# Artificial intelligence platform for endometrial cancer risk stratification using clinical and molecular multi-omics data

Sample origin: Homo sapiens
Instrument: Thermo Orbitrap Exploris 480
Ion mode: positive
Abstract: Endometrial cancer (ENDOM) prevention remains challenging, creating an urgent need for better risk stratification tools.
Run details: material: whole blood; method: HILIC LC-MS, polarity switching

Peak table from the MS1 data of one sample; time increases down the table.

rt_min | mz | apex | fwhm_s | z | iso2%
6.36 | 648.577 | 5.8e5 | 9 | - | -
6.36 | 525.752 | 5.6e5 | 5 | - | -
6.36 | 483.742 | 5.0e5 | 3 | - | -
6.36 | 565.687 | 5.0e5 | 5 | - | -
6.36 | 153.949 | 4.7e5 | 3 | - | -
6.36 | 345.830 | 4.6e5 | 5 | - | -
6.37 | 96.928 | 4.4e6 | 6 | - | -
6.37 | 162.108 | 2.8e6 | 5 | - | -
6.38 | 360.960 | 1.1e6 | 5 | - | -
6.38 | 398.916 | 8.1e5 | 5 | - | -
6.38 | 252.108 | 6.4e5 | 5 | - | -
6.38 | 456.696 | 5.5e5 | 12 | - | -
6.39 | 300.939 | 2.2e6 | 5 | - | -
6.39 | 323.218 | 1.3e6 | 7 | - | -
6.39 | 282.119 | 6.3e5 | 7 | - | -
6.39 | 242.933 | 5.3e5 | 7 | - | -
6.39 | 440.849 | 5.1e5 | 5 | - | -
6.40 | 162.103 | 1.0e6 | 7 | - | -
6.40 | 576.763 | 4.8e5 | 5 | - | -
6.40 | 302.937 | 4.6e5 | 5 | - | -
6.41 | 438.851 | 1.6e6 | 5 | - | -
6.41 | 400.895 | 1.2e6 | 5 | - | -
6.41 | 164.116 | 1.1e6 | 15 | - | -
6.41 | 280.888 | 9.5e5 | 5 | - | -
6.41 | 487.003 | 7.4e5 | 3 | - | -
6.41 | 163.109 | 7.3e5 | 13 | - | -
6.41 | 356.905 | 6.9e5 | 5 | - | -
6.41 | 494.817 | 6.9e5 | 5 | - | -
6.41 | 320.947 | 5.3e5 | 5 | - | -
6.41 | 358.030 | 4.6e5 | 6 | - | -
6.42 | 103.039 | 5.4e6 | 15 | - | -
6.42 | 318.950 | 1.9e6 | 5 | - | -
6.42 | 144.102 | 5.3e5 | 11 | - | -
6.44 | 235.094 | 1.0e6 | 5 | - | -
6.44 | 530.880 | 9.5e5 | 9 | - | -
6.44 | 280.994 | 8.0e5 | 5 | - | -
6.45 | 355.012 | 6.1e6 | 11 | 1 | 8
6.45 | 392.968 | 4.6e6 | 11 | 1 | 14
6.45 | 232.902 | 2.1e6 | 5 | - | -
6.45 | 448.934 | 1.6e6 | 9 | - | -
6.45 | 84.044 | 1.3e6 | 3 | - | -
6.45 | 194.946 | 7.7e5 | 5 | - | -
6.45 | 288.868 | 7.6e5 | 4 | - | -
6.45 | 370.814 | 5.5e5 | 5 | - | -
6.46 | 102.091 | 2.1e6 | 15 | - | -
6.46 | 318.191 | 1.4e6 | 5 | 1 | -
6.46 | 234.900 | 4.9e5 | 4 | - | -
6.47 | 454.823 | 7.4e5 | 5 | - | -
6.47 | 400.854 | 5.8e5 | 5 | - | -
6.47 | 496.834 | 5.1e5 | 4 | - | -
6.48 | 85.029 | 1.4e6 | 14 | - | -
6.48 | 398.856 | 1.4e6 | 7 | - | -
6.48 | 358.921 | 1.1e6 | 7 | - | -
6.48 | 576.993 | 1.0e6 | 5 | - | -
6.48 | 536.768 | 1.0e6 | 5 | - | -
6.48 | 316.910 | 8.8e5 | 8 | - | -
6.48 | 482.925 | 8.1e5 | 5 | - | -
6.48 | 458.877 | 7.8e5 | 5 | - | -
6.48 | 501.081 | 6.4e5 | 6 | - | -
6.48 | 416.926 | 6.4e5 | 3 | - | -
6.48 | 176.103 | 6.3e5 | 8 | - | -
6.49 | 544.925 | 8.1e5 | 6 | - | -
6.50 | 172.133 | 1.2e6 | 8 | - | -
6.50 | 253.109 | 4.7e5 | 9 | - | -
6.51 | 446.967 | 1.0e6 | 7 | - | -
6.52 | 444.969 | 3.6e6 | 7 | - | -
6.52 | 162.108 | 2.9e6 | 4 | - | -
6.52 | 591.038 | 2.0e6 | 6 | 1 | 35
6.52 | 167.022 | 1.7e6 | 7 | - | -
6.52 | 628.994 | 7.6e5 | 6 | - | -
6.52 | 775.062 | 5.3e5 | 5 | - | -
6.52 | 430.954 | 5.3e5 | 6 | - | -
6.52 | 351.045 | 5.1e5 | 5 | - | -
6.52 | 203.139 | 5.1e5 | 15 | - | -
6.53 | 185.032 | 3.6e6 | 7 | 1 | 9
6.53 | 208.973 | 3.0e6 | 7 | - | -
6.53 | 102.055 | 8.6e5 | 9 | - | -
6.53 | 148.043 | 6.2e5 | 7 | - | -
6.53 | 188.176 | 4.9e5 | 11 | - | -
6.53 | 208.048 | 4.7e5 | 7 | - | -
6.53 | 577.022 | 4.6e5 | 5 | - | -
6.55 | 101.071 | 2.2e6 | 7 | - | -
6.55 | 133.061 | 2.1e6 | 7 | - | -
6.55 | 392.997 | 1.2e6 | 6 | - | -
6.55 | 280.994 | 1.2e6 | 5 | - | -
6.55 | 205.118 | 7.9e5 | 5 | - | -
6.55 | 316.176 | 7.4e5 | 5 | - | -
6.55 | 403.942 | 7.1e5 | 5 | - | -
6.55 | 365.987 | 6.5e5 | 5 | - | -
6.55 | 279.051 | 6.3e5 | 5 | - | -
6.55 | 231.145 | 5.0e5 | 6 | - | -
6.55 | 126.103 | 5.0e5 | 7 | - | -
6.55 | 246.929 | 5.0e5 | 7 | - | -
6.55 | 210.971 | 4.9e5 | 6 | - | -
6.56 | 83.061 | 2.8e6 | 5 | 1 | -
6.56 | 124.087 | 1.9e6 | 7 | 1 | -
6.56 | 174.087 | 1.5e6 | 4 | - | -
6.56 | 87.055 | 1.0e6 | 7 | - | -
6.56 | 304.176 | 1.0e6 | 5 | - | -
6.56 | 416.014 | 8.0e5 | 5 | - | -
6.56 | 111.055 | 7.6e5 | 5 | - | -
6.56 | 168.077 | 7.6e5 | 6 | - | -
6.57 | 231.989 | 3.9e6 | 6 | 1 | 15
6.57 | 205.082 | 2.3e6 | 5 | - | -
6.57 | 194.033 | 1.8e6 | 5 | - | -
6.57 | 181.962 | 1.8e6 | 6 | - | -
6.57 | 71.060 | 1.7e6 | 9 | - | -
6.57 | 144.077 | 1.6e6 | 5 | - | -
6.57 | 208.170 | 1.0e6 | 9 | 1 | -
6.57 | 318.950 | 9.8e5 | 5 | - | -
6.57 | 114.066 | 8.2e5 | 29 | - | -
6.57 | 269.027 | 5.7e5 | 5 | - | -
6.57 | 109.076 | 5.7e5 | 7 | - | -
6.57 | 219.918 | 5.3e5 | 5 | - | -
6.57 | 328.968 | 5.1e5 | 5 | - | -
6.58 | 203.114 | 4.5e6 | 4 | 1 | -
6.58 | 106.050 | 3.3e6 | 7 | - | -
6.58 | 118.086 | 3.2e6 | 5 | 1 | -
6.58 | 217.130 | 3.0e6 | 5 | 1 | -
6.58 | 202.082 | 1.4e6 | 3 | - | -
6.58 | 236.080 | 1.4e6 | 4 | - | -
6.58 | 304.300 | 1.2e6 | 3 | - | -
6.58 | 534.296 | 1.2e6 | 9 | - | -
6.58 | 88.039 | 1.2e6 | 7 | - | -
6.58 | 204.123 | 1.0e6 | 6 | - | -
6.58 | 299.058 | 8.7e5 | 5 | - | -
6.58 | 291.013 | 8.6e5 | 5 | - | -
6.58 | 391.039 | 7.1e5 | 6 | - | -
6.58 | 72.081 | 6.8e5 | 19 | - | -
6.58 | 112.896 | 5.9e5 | 3 | - | -
6.58 | 169.134 | 4.6e5 | 5 | - | -
6.59 | 244.971 | 1.6e6 | 3 | - | -
6.59 | 95.061 | 1.3e6 | 6 | - | -
6.59 | 298.814 | 5.9e5 | 2 | - | -
6.59 | 157.074 | 5.8e5 | 5 | - | -
6.60 | 162.900 | 3.1e6 | 3 | - | -
6.60 | 78.956 | 2.6e6 | 2 | - | -
6.60 | 165.988 | 1.8e6 | 3 | - | -
6.60 | 241.155 | 1.5e6 | 7 | - | -
6.60 | 169.058 | 1.3e6 | 4 | - | -
6.60 | 192.999 | 1.0e6 | 3 | - | -
6.61 | 178.059 | 4.9e6 | 4 | - | -
6.61 | 216.015 | 4.1e6 | 3 | - | -
6.61 | 184.094 | 2.9e6 | 4 | - | -
6.61 | 348.869 | 2.3e6 | 3 | - | -
6.61 | 140.995 | 1.2e6 | 2 | - | -
6.61 | 151.048 | 7.8e5 | 3 | - | -
6.61 | 258.936 | 6.2e5 | 3 | - | -
6.62 | 150.014 | 5.7e6 | 5 | - | -
6.62 | 120.966 | 5.6e6 | 2 | - | -
6.62 | 332.895 | 4.8e6 | 3 | - | -
6.62 | 78.956 | 3.9e6 | 3 | - | -
6.62 | 267.111 | 3.5e6 | 3 | - | -
6.62 | 300.946 | 3.1e6 | 4 | - | -
6.62 | 266.923 | 2.6e6 | 3 | - | -
6.62 | 274.911 | 2.2e6 | 4 | - | -
6.62 | 324.907 | 2.2e6 | 3 | - | -
6.62 | 218.943 | 2.1e6 | 4 | - | -
6.62 | 177.025 | 2.0e6 | 5 | - | -
6.62 | 146.926 | 2.0e6 | 5 | - | -
6.62 | 348.926 | 1.6e6 | 3 | - | -
6.62 | 340.882 | 1.4e6 | 3 | - | -
6.62 | 253.015 | 1.3e6 | 3 | - | -
6.62 | 304.026 | 1.3e6 | 9 | - | -
6.62 | 178.009 | 1.1e6 | 6 | - | -
6.62 | 339.038 | 6.4e5 | 3 | - | -
6.63 | 660.907 | 4.3e6 | 4 | - | -
6.63 | 242.962 | 4.2e6 | 5 | - | -
6.63 | 578.904 | 3.6e6 | 3 | - | -
6.63 | 438.916 | 3.2e6 | 4 | - | -
6.63 | 496.901 | 2.9e6 | 3 | - | -
6.63 | 414.898 | 2.7e6 | 4 | - | -
6.63 | 295.025 | 2.6e6 | 5 | - | -
6.63 | 355.046 | 2.6e6 | 8 | - | -
6.63 | 766.872 | 2.4e6 | 3 | - | -
6.63 | 512.932 | 2.2e6 | 3 | - | -
6.63 | 356.913 | 2.2e6 | 3 | - | -
6.63 | 234.918 | 2.1e6 | 5 | - | -
6.63 | 199.991 | 1.9e6 | 5 | - | -
6.63 | 652.920 | 1.9e6 | 4 | - | -
6.63 | 684.869 | 1.9e6 | 3 | - | -
6.63 | 337.981 | 1.8e6 | 5 | - | -
6.63 | 594.935 | 1.6e6 | 5 | - | -
6.63 | 536.894 | 1.5e6 | 3 | - | -
6.63 | 570.917 | 1.5e6 | 3 | - | -
6.63 | 430.929 | 1.5e6 | 3 | - | -
6.63 | 790.889 | 1.4e6 | 3 | - | -
6.63 | 758.884 | 1.4e6 | 5 | - | -
6.63 | 422.885 | 1.3e6 | 4 | - | -
6.63 | 692.855 | 1.3e6 | 3 | - | -
6.63 | 364.047 | 1.2e6 | 3 | - | -
6.63 | 594.878 | 1.2e6 | 3 | - | -
6.63 | 379.008 | 1.2e6 | 4 | - | -
6.63 | 676.881 | 1.2e6 | 3 | - | -
6.63 | 504.888 | 1.2e6 | 3 | - | -
6.63 | 213.022 | 1.2e6 | 3 | - | -
6.63 | 273.044 | 1.1e6 | 4 | - | -
6.63 | 700.900 | 1.1e6 | 3 | 1 | -
6.63 | 382.950 | 9.1e5 | 4 | - | -
6.63 | 310.932 | 8.9e5 | 3 | - | -
6.64 | 750.897 | 5.5e6 | 5 | - | -
6.64 | 472.939 | 5.4e6 | 7 | - | -
6.64 | 742.910 | 4.9e6 | 3 | - | -
6.64 | 668.894 | 4.5e6 | 4 | - | -
6.64 | 824.913 | 4.3e6 | 3 | - | -
6.64 | 602.922 | 3.7e6 | 4 | 1 | -
6.64 | 906.916 | 3.2e6 | 5 | - | -
6.64 | 390.936 | 3.0e6 | 6 | - | -
6.64 | 586.891 | 3.0e6 | 4 | - | -
6.64 | 684.925 | 2.9e6 | 3 | - | -
6.64 | 520.920 | 2.6e6 | 5 | - | -
6.64 | 779.918 | 2.5e6 | 6 | - | -
6.64 | 930.878 | 2.5e6 | 3 | - | -
6.64 | 848.874 | 2.3e6 | 4 | - | -
6.64 | 546.955 | 2.2e6 | 7 | - | -
6.64 | 840.887 | 2.2e6 | 3 | - | -
6.64 | 816.926 | 2.2e6 | 4 | - | -
6.64 | 734.923 | 2.0e6 | 5 | - | -
6.64 | 856.861 | 1.9e6 | 3 | - | -
6.64 | 766.928 | 1.9e6 | 6 | - | -
6.64 | 1012.879 | 1.5e6 | 3 | - | -
6.64 | 828.907 | 1.5e6 | 3 | - | -
6.64 | 120.003 | 1.3e6 | 7 | - | -
6.64 | 922.891 | 1.1e6 | 4 | - | -
6.65 | 832.900 | 6.1e6 | 7 | 1 | -
6.65 | 882.954 | 6.0e6 | 8 | - | -
6.65 | 914.903 | 5.1e6 | 7 | - | -
6.65 | 996.905 | 3.9e6 | 7 | 1 | -
6.65 | 314.020 | 3.0e6 | 5 | - | -
6.65 | 645.937 | 3.0e6 | 9 | - | -
6.65 | 1078.909 | 3.0e6 | 5 | - | -
6.65 | 988.919 | 2.8e6 | 5 | - | -
6.65 | 738.916 | 2.3e6 | 4 | - | -
6.65 | 861.921 | 2.2e6 | 5 | - | -
6.65 | 1070.921 | 2.1e6 | 4 | - | -
6.65 | 898.929 | 2.0e6 | 7 | - | -
6.65 | 820.920 | 1.9e6 | 6 | - | -
6.65 | 845.945 | 1.9e6 | 11 | - | -
6.65 | 519.053 | 1.8e6 | 8 | - | -
6.65 | 980.931 | 1.8e6 | 5 | - | -
6.65 | 938.864 | 1.6e6 | 5 | - | -
6.65 | 857.928 | 1.5e6 | 3 | - | -
6.65 | 697.915 | 1.4e6 | 3 | - | -
6.65 | 709.896 | 1.3e6 | 3 | - | -
6.65 | 676.938 | 1.2e6 | 3 | - | -
6.65 | 1102.871 | 1.2e6 | 3 | - | -
6.65 | 284.009 | 1.1e6 | 5 | - | -
6.65 | 130.958 | 9.5e5 | 3 | - | -
6.67 | 964.958 | 3.9e6 | 13 | - | -
6.67 | 849.940 | 3.7e6 | 9 | - | -
6.67 | 809.942 | 3.7e6 | 16 | - | -
6.67 | 931.942 | 3.2e6 | 4 | - | -
6.67 | 685.934 | 2.8e6 | 15 | - | -
6.67 | 939.931 | 2.7e6 | 3 | - | -
6.67 | 804.945 | 2.5e6 | 7 | - | -
6.67 | 763.943 | 2.3e6 | 5 | - | -
6.67 | 78.109 | 2.0e6 | 3 | - | -
6.67 | 1160.913 | 1.9e6 | 6 | - | -
6.67 | 84.558 | 1.8e6 | 3 | - | -
6.67 | 601.056 | 1.7e6 | 9 | - | -
6.67 | 930.934 | 1.6e6 | 3 | - | -
6.67 | 875.969 | 1.3e6 | 7 | - | -
6.67 | 122.964 | 7.8e5 | 4 | - | -
6.68 | 1013.946 | 3.1e6 | 7 | - | -
6.68 | 681.939 | 2.2e6 | 4 | - | -
6.68 | 560.029 | 1.7e6 | 5 | - | -
6.68 | 575.976 | 1.6e6 | 6 | - | -
6.68 | 464.952 | 1.3e6 | 9 | - | -
6.68 | 456.944 | 1.1e6 | 5 | - | -
6.68 | 1152.928 | 9.3e5 | 4 | - | -
6.68 | 368.974 | 8.7e5 | 4 | - | -
6.69 | 729.985 | 4.1e6 | 5 | - | -
6.69 | 751.963 | 3.6e6 | 14 | 1 | -
6.69 | 253.999 | 3.1e6 | 5 | - | -
6.69 | 835.951 | 2.2e6 | 3 | - | -
6.69 | 148.060 | 2.0e6 | 4 | - | -
6.69 | 886.948 | 1.9e6 | 5 | - | -
6.69 | 1128.965 | 1.7e6 | 13 | - | -
6.69 | 850.442 | 1.5e6 | 3 | - | -
6.69 | 418.005 | 1.5e6 | 5 | - | -
6.69 | 984.926 | 1.3e6 | 3 | - | -
6.69 | 879.964 | 1.3e6 | 4 | - | -
6.69 | 669.959 | 9.9e5 | 6 | - | -
6.69 | 367.979 | 9.4e5 | 7 | - | -
6.70 | 457.969 | 4.5e6 | 24 | - | -
6.70 | 378.012 | 4.3e6 | 5 | - | -
6.70 | 767.937 | 4.1e6 | 5 | - | -
6.70 | 833.966 | 3.7e6 | 9 | - | -
6.70 | 1046.961 | 3.6e6 | 14 | - | -
6.70 | 811.989 | 3.4e6 | 5 | - | -
6.70 | 483.977 | 3.3e6 | 5 | - | -
6.70 | 973.949 | 3.1e6 | 16 | - | -
6.70 | 921.487 | 1.8e6 | 3 | - | -
6.70 | 757.482 | 1.6e6 | 5 | - | -
6.70 | 129.957 | 1.6e6 | 42 | - | -
6.70 | 875.469 | 1.5e6 | 7 | - | -
6.71 | 714.955 | 6.1e6 | 16 | - | -
6.71 | 706.025 | 5.7e6 | 5 | 1 | -
6.71 | 565.979 | 5.0e6 | 5 | - | -
6.71 | 647.982 | 4.3e6 | 5 | - | -
6.71 | 874.967 | 3.9e6 | 13 | - | -
6.71 | 710.962 | 3.5e6 | 9 | - | -
6.71 | 952.034 | 3.3e6 | 5 | - | -
6.71 | 401.974 | 3.1e6 | 5 | - | -
6.71 | 187.006 | 2.5e6 | 13 | - | -
6.71 | 915.970 | 2.5e6 | 15 | - | -
6.71 | 187.005 | 2.4e6 | 5 | - | -
6.71 | 1079.976 | 2.2e6 | 5 | - | -
6.71 | 1125.473 | 1.9e6 | 8 | - | -
6.71 | 319.970 | 1.6e6 | 3 | - | -
6.71 | 932.442 | 1.6e6 | 5 | - | -
6.71 | 920.966 | 1.6e6 | 7 | - | -
6.71 | 172.980 | 1.6e6 | 15 | - | -
6.71 | 1034.036 | 1.4e6 | 3 | - | -
6.71 | 739.982 | 1.1e6 | 5 | - | -
6.72 | 940.997 | 4.2e6 | 15 | - | -
6.72 | 660.964 | 4.0e6 | 17 | - | -
6.72 | 870.031 | 3.8e6 | 5 | 1 | -
6.72 | 269.014 | 3.6e6 | 13 | - | -
6.72 | 893.991 | 3.1e6 | 5 | - | -
6.72 | 375.966 | 2.9e6 | 16 | - | -
6.72 | 87.220 | 2.7e6 | 6 | - | -
6.72 | 975.994 | 2.7e6 | 5 | - | -
6.72 | 903.988 | 2.2e6 | 12 | - | -
6.72 | 744.979 | 2.1e6 | 13 | - | -
6.72 | 527.490 | 2.0e6 | 8 | - | -
6.72 | 722.943 | 1.8e6 | 6 | - | -
6.72 | 675.479 | 1.7e6 | 3 | - | -
6.72 | 798.484 | 1.6e6 | 5 | - | -
6.72 | 827.502 | 1.6e6 | 5 | - | -
6.72 | 891.444 | 1.5e6 | 5 | - | -
6.72 | 745.501 | 1.4e6 | 4 | - | -
6.72 | 880.487 | 1.3e6 | 4 | - | -
6.72 | 909.505 | 1.3e6 | 3 | - | -
6.73 | 788.028 | 4.4e6 | 6 | - | -
6.73 | 1042.968 | 3.5e6 | 14 | - | -
6.73 | 838.461 | 3.4e6 | 14 | - | -
6.73 | 543.021 | 1.7e6 | 5 | - | -
6.73 | 859.996 | 1.6e6 | 9 | - | -
6.73 | 968.953 | 1.5e6 | 8 | - | -
6.73 | 965.968 | 1.5e6 | 6 | - | -
6.73 | 628.959 | 1.4e6 | 9 | - | -
6.73 | 1137.954 | 1.3e6 | 11 | - | -
6.74 | 472.997 | 4.9e6 | 24 | - | -
6.74 | 978.507 | 4.4e6 | 12 | - | -
6.74 | 997.973 | 2.1e6 | 7 | - | -
6.74 | 186.984 | 2.1e6 | 11 | - | -
6.74 | 135.003 | 2.0e6 | 18 | - | -
6.74 | 916.471 | 1.8e6 | 9 | - | -
6.74 | 906.973 | 1.5e6 | 7 | - | -
6.75 | 755.956 | 6.2e6 | 9 | - | -
6.75 | 961.467 | 3.1e6 | 14 | - | -
6.75 | 105.443 | 2.1e6 | 9 | - | -
6.75 | 768.439 | 1.9e6 | 7 | - | -
6.75 | 1131.033 | 1.7e6 | 6 | - | -
6.75 | 146.019 | 1.6e6 | 11 | - | -
6.75 | 698.983 | 1.5e6 | 6 | - | -
6.75 | 662.975 | 1.2e6 | 5 | - | -
6.76 | 908.484 | 6.1e6 | 13 | 2 | -
6.76 | 937.506 | 6.0e6 | 9 | - | -
6.76 | 568.491 | 5.8e6 | 12 | 2 | -
6.76 | 1101.010 | 5.3e6 | 7 | 1 | -
6.76 | 703.476 | 5.0e6 | 13 | - | -
6.76 | 802.018 | 4.9e6 | 9 | - | -
6.76 | 786.984 | 4.6e6 | 13 | - | -
6.76 | 1031.487 | 4.4e6 | 7 | - | -
6.76 | 792.964 | 4.0e6 | 11 | - | -
6.76 | 500.991 | 3.7e6 | 15 | - | -
6.76 | 884.523 | 3.7e6 | 5 | - | -
6.76 | 843.522 | 3.5e6 | 9 | - | -
6.76 | 78.109 | 3.5e6 | 11 | - | -
6.76 | 1130.031 | 3.3e6 | 10 | 2 | -
6.76 | 199.991 | 3.2e6 | 7 | - | -
6.76 | 1023.001 | 3.1e6 | 14 | - | -
6.76 | 582.995 | 3.0e6 | 18 | - | -
6.76 | 1038.975 | 2.6e6 | 10 | - | -
6.76 | 532.981 | 2.1e6 | 15 | - | -
6.76 | 674.455 | 1.7e6 | 8 | - | -
6.76 | 114.555 | 1.2e6 | 11 | - | -
6.78 | 919.963 | 5.3e6 | 14 | - | -
6.78 | 691.496 | 4.3e6 | 7 | - | -
6.78 | 102.781 | 3.8e6 | 9 | - | -
6.78 | 925.525 | 3.5e6 | 7 | - | -
6.78 | 1142.012 | 3.2e6 | 11 | 2 | -
6.78 | 944.990 | 3.1e6 | 7 | - | -
6.78 | 1072.491 | 2.9e6 | 11 | - | -
6.78 | 111.892 | 2.8e6 | 9 | - | -
6.78 | 821.985 | 2.5e6 | 10 | - | -
6.78 | 862.988 | 2.2e6 | 8 | - | -
6.78 | 621.473 | 2.1e6 | 15 | - | -
6.78 | 654.968 | 2.1e6 | 7 | - | -
6.78 | 418.989 | 2.1e6 | 17 | - | -
6.78 | 993.011 | 1.6e6 | 4 | - | -
6.78 | 93.781 | 1.4e6 | 11 | - | -
6.78 | 84.669 | 1.1e6 | 10 | - | -
6.78 | 598.045 | 1.1e6 | 4 | - | -
6.79 | 867.483 | 6.0e6 | 10 | - | -
6.79 | 84.558 | 5.8e6 | 13 | - | -
6.79 | 896.504 | 5.8e6 | 9 | - | -
6.79 | 1001.966 | 5.7e6 | 9 | - | -
